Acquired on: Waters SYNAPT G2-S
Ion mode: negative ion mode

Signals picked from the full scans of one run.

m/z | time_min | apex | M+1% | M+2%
130.966 | 7.54 | 4.6e2 | - | -
422.978 | 7.54 | 3.5e2 | - | -
279.123 | 7.54 | 3.5e2 | - | -
180.912 | 7.54 | 3.0e2 | - | -
241.143 | 7.54 | 2.9e2 | - | -
236.096 | 7.54 | 2.7e2 | - | -
351.179 | 7.55 | 4.5e3 | 21 | -
309.169 | 7.55 | 9.0e2 | - | -
277.108 | 7.55 | 6.2e2 | - | -
403.174 | 7.55 | 5.9e2 | - | -
405.187 | 7.55 | 5.4e2 | - | -
311.221 | 7.57 | 3.1e3 | - | -
351.052 | 7.57 | 2.3e3 | 16 | -
335.184 | 7.57 | 6.2e2 | - | -
313.237 | 7.57 | 2.5e2 | - | -
183.102 | 7.59 | 9.2e2 | - | -
273.027 | 7.59 | 2.9e2 | - | -
474.081 | 7.60 | 5.4e2 | 37 | -
293.138 | 7.62 | 2.9e3 | 22 | -
296.094 | 7.62 | 3.2e2 | - | -
207.993 | 7.64 | 4.6e2 | - | -
315.253 | 7.64 | 3.8e2 | - | -
320.934 | 7.64 | 3.1e2 | - | -
383.205 | 7.64 | 2.8e2 | - | -
557.023 | 7.64 | 2.6e2 | - | -
615.348 | 7.66 | 9.7e2 | - | -
309.205 | 7.66 | 7.2e2 | 30 | -
714.171 | 7.66 | 4.0e2 | - | -
323.023 | 7.66 | 3.5e2 | - | -
379.010 | 7.67 | 1.3e3 | 25 | -
323.020 | 7.67 | 4.7e2 | - | -
249.083 | 7.67 | 3.3e2 | - | -
350.002 | 7.67 | 3.2e2 | - | -
398.123 | 7.67 | 2.9e2 | - | -
417.225 | 7.69 | 1.5e3 | 27 | -
268.036 | 7.69 | 1.4e3 | - | -
303.125 | 7.69 | 9.1e2 | 15 | -
313.238 | 7.69 | 3.4e2 | - | -
367.154 | 7.69 | 2.7e2 | - | -
385.076 | 7.72 | 5.5e2 | - | -
403.043 | 7.72 | 3.6e2 | - | -
379.173 | 7.72 | 3.6e2 | - | -
514.071 | 7.72 | 3.2e2 | - | -
213.975 | 7.72 | 2.8e2 | - | -
305.139 | 7.74 | 7.9e2 | - | -
253.050 | 7.74 | 6.1e2 | - | -
351.017 | 7.74 | 5.7e2 | - | -
223.170 | 7.74 | 5.1e2 | - | -
188.985 | 7.74 | 4.8e2 | - | -
355.119 | 7.74 | 4.5e2 | - | -
445.075 | 7.74 | 3.1e2 | - | -
191.020 | 7.74 | 3.1e2 | - | -
794.401 | 7.74 | 2.6e2 | - | -
333.005 | 7.75 | 1.0e3 | - | -
301.155 | 7.75 | 2.8e2 | - | -
365.195 | 7.77 | 9.3e2 | - | -
529.060 | 7.77 | 5.1e2 | - | -
259.063 | 7.77 | 4.7e2 | - | -
375.178 | 7.77 | 4.1e2 | - | -
453.206 | 7.79 | 4.9e3 | - | -
313.237 | 7.79 | 4.0e3 | - | -
361.076 | 7.79 | 3.0e3 | 12 | 8
359.205 | 7.79 | 1.8e3 | - | -
237.112 | 7.79 | 1.8e3 | 22 | -
194.081 | 7.79 | 1.1e3 | - | -
377.194 | 7.79 | 8.2e2 | - | -
238.051 | 7.79 | 3.7e2 | - | -
350.031 | 7.80 | 3.9e2 | - | -
218.997 | 7.80 | 3.4e2 | - | -
271.062 | 7.80 | 2.5e2 | - | -
200.497 | 7.84 | 6.1e2 | - | -
257.046 | 7.84 | 5.6e2 | - | -
333.131 | 7.84 | 3.0e2 | - | -
351.179 | 7.86 | 2.2e3 | - | -
275.058 | 7.86 | 8.5e2 | - | -
317.106 | 7.86 | 2.6e2 | - | -
313.237 | 7.87 | 2.9e3 | - | -
209.084 | 7.87 | 2.8e3 | - | -
186.929 | 7.87 | 3.1e2 | - | -
279.195 | 7.87 | 2.9e2 | - | -
199.996 | 7.90 | 2.1e3 | - | -
333.168 | 7.90 | 2.0e3 | 18 | -
702.272 | 7.90 | 1.8e3 | - | -
311.220 | 7.94 | 1.6e3 | - | -
445.219 | 7.94 | 9.3e2 | - | -
791.369 | 7.94 | 4.7e2 | - | -
379.207 | 7.94 | 4.2e2 | - | -
527.036 | 7.94 | 2.7e2 | - | -
300.124 | 7.95 | 6.8e2 | - | -
563.005 | 7.95 | 4.0e2 | - | -
185.118 | 7.95 | 3.1e2 | - | -
895.387 | 7.95 | 2.6e2 | - | -
703.275 | 7.97 | 5.6e2 | - | -
304.157 | 7.97 | 3.2e2 | - | -
498.285 | 7.99 | 2.1e3 | - | -
447.236 | 7.99 | 2.8e2 | - | -
631.377 | 8.00 | 2.4e3 | - | -
345.131 | 8.00 | 2.8e2 | - | -
800.374 | 8.02 | 1.2e3 | - | -
390.138 | 8.02 | 1.0e3 | - | -
387.090 | 8.02 | 1.0e3 | 22 | -
265.008 | 8.02 | 3.1e2 | - | -
313.236 | 8.04 | 1.1e3 | - | -
285.205 | 8.04 | 5.2e2 | - | -
527.030 | 8.04 | 3.8e2 | - | -
181.086 | 8.04 | 3.0e2 | - | -
809.380 | 8.04 | 2.8e2 | - | -
499.287 | 8.06 | 5.8e2 | - | -
444.076 | 8.06 | 2.9e2 | - | -
953.440 | 8.06 | 2.8e2 | - | -
352.180 | 8.06 | 2.7e2 | - | -
351.179 | 8.08 | 1.7e3 | 29 | -
377.158 | 8.08 | 6.4e2 | - | -
393.188 | 8.08 | 3.9e2 | - | -
293.211 | 8.10 | 3.6e3 | 25 | -
307.153 | 8.10 | 2.0e3 | 22 | -
275.200 | 8.10 | 1.3e3 | - | -
547.012 | 8.10 | 5.6e2 | - | -
702.281 | 8.10 | 5.3e2 | - | -
391.171 | 8.10 | 5.2e2 | - | -
343.246 | 8.10 | 4.6e2 | - | -
815.371 | 8.10 | 3.0e2 | 53 | -
341.001 | 8.10 | 2.8e2 | - | -
213.975 | 8.10 | 2.5e2 | - | -
412.138 | 8.12 | 1.1e3 | 29 | -
391.175 | 8.12 | 8.1e2 | - | -
413.155 | 8.12 | 2.7e2 | - | -
499.214 | 8.14 | 4.1e2 | - | -
269.211 | 8.14 | 3.2e2 | - | -
469.162 | 8.14 | 2.6e2 | - | -
538.310 | 8.15 | 2.7e3 | 16 | -
498.315 | 8.15 | 2.0e3 | - | -
478.290 | 8.15 | 1.0e3 | - | -
575.281 | 8.15 | 6.7e2 | - | -
315.253 | 8.17 | 3.0e3 | - | -
365.195 | 8.17 | 1.6e3 | - | -
309.205 | 8.17 | 4.7e2 | - | -
200.996 | 8.17 | 2.9e2 | - | -
939.411 | 8.17 | 2.5e2 | - | -
638.324 | 8.19 | 1.3e3 | - | -
295.226 | 8.19 | 1.0e3 | - | -
438.954 | 8.19 | 2.9e2 | - | -
494.041 | 8.20 | 4.4e2 | - | -
271.227 | 8.22 | 8.5e2 | - | -
793.392 | 8.24 | 1.9e3 | - | -
342.136 | 8.24 | 1.2e3 | 25 | -
291.195 | 8.24 | 8.0e2 | - | -
218.996 | 8.24 | 3.7e2 | - | -
153.019 | 8.24 | 3.2e2 | - | -
524.274 | 8.27 | 1.8e3 | - | -
527.035 | 8.27 | 2.6e2 | - | -
791.377 | 8.28 | 1.0e3 | 57 | -
422.977 | 8.28 | 2.7e2 | - | -
493.034 | 8.30 | 1.4e3 | 25 | 16
200.993 | 8.30 | 4.0e2 | - | -
279.123 | 8.30 | 3.0e2 | - | -
249.112 | 8.32 | 1.4e3 | 19 | -
319.154 | 8.32 | 4.7e2 | - | -
317.210 | 8.32 | 3.5e2 | - | -
251.128 | 8.34 | 3.4e3 | 13 | -
279.231 | 8.34 | 2.6e3 | - | -
554.296 | 8.34 | 1.2e3 | - | -
367.210 | 8.34 | 9.6e2 | 33 | -
347.184 | 8.34 | 4.1e2 | - | -
178.985 | 8.34 | 2.6e2 | - | -
366.196 | 8.34 | 2.6e2 | - | -
271.227 | 8.35 | 8.9e2 | - | -
309.174 | 8.35 | 2.7e2 | - | -
224.019 | 8.37 | 4.4e2 | - | -
447.131 | 8.37 | 4.1e2 | - | -
293.177 | 8.37 | 3.5e2 | - | -
456.084 | 8.37 | 3.2e2 | - | -
311.167 | 8.37 | 2.6e2 | - | -
363.212 | 8.39 | 1.2e3 | - | -
233.154 | 8.39 | 8.8e2 | - | -
395.149 | 8.39 | 6.3e2 | - | -
337.237 | 8.39 | 5.8e2 | - | -
373.163 | 8.40 | 2.1e3 | 33 | -
554.283 | 8.40 | 9.4e2 | - | -
277.216 | 8.40 | 5.0e2 | - | -
363.179 | 8.47 | 2.2e3 | 30 | -
792.373 | 8.47 | 3.2e2 | - | -
317.210 | 8.48 | 4.9e2 | - | -
293.211 | 8.50 | 2.8e3 | 20 | -
393.134 | 8.50 | 5.0e2 | - | -
419.168 | 8.52 | 4.6e2 | - | -
509.025 | 8.52 | 2.7e2 | - | -
409.137 | 8.52 | 2.6e2 | - | -
263.127 | 8.54 | 6.4e2 | 18 | -
509.030 | 8.54 | 4.1e2 | - | -
371.125 | 8.54 | 3.4e2 | - | -
313.236 | 8.55 | 1.1e3 | - | -
269.210 | 8.55 | 5.3e2 | - | -
297.242 | 8.57 | 1.9e3 | - | -
371.242 | 8.59 | 1.1e3 | - | -
343.245 | 8.59 | 3.8e2 | - | -
255.232 | 8.60 | 1.4e3 | - | -
530.296 | 8.60 | 1.0e3 | - | -
379.209 | 8.60 | 3.0e2 | - | -
795.397 | 8.63 | 4.2e2 | - | -
